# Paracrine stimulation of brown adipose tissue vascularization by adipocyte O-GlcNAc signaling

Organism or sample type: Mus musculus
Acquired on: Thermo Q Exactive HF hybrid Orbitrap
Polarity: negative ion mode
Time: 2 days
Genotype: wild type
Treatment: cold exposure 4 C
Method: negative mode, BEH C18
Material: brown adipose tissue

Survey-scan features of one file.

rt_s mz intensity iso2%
750 143.0349 1.8e4 -
750 830.6313 1.3e4 -
751 742.5414 2.8e5 11
751 811.5326 1.6e4 -
751 822.5613 1.5e4 -
752 302.9855 1.3e4 -
752 258.0956 1.2e4 -
753 157.0119 1.0e5 -
754 714.5104 3.8e4 -
754 129.0194 1.8e4 -
754 802.5636 3.1e5 -
754 870.5518 4.7e4 -
754 810.5297 3.4e4 -
754 878.5179 1.2e4 -
755 938.5382 1.6e4 -
756 715.5137 2.1e4 -
756 115.0208 1.3e4 -
759 165.0194 3.0e5 -
759 129.0194 2.1e4 -
759 881.5222 1.4e4 -
760 233.0066 1.4e4 -
761 764.5277 5.6e4 -
761 762.5119 3.3e4 -
761 143.0350 1.6e4 -
762 832.5134 1.2e4 -
763 238.9315 3.1e4 -
763 880.6115 1.8e4 -
763 365.1404 1.4e4 -
764 278.9239 2.6e4 -
764 92.9280 1.7e4 -
765 318.9165 1.2e4 -
766 110.9758 1.3e5 -
766 104.9539 3.5e4 -
766 396.9328 2.2e4 -
766 210.9367 1.9e4 -
766 192.9706 1.4e4 -
766 300.9502 1.3e4 -
766 165.9791 2.3e5 -
766 260.9578 4.0e4 -
766 379.1560 2.7e4 -
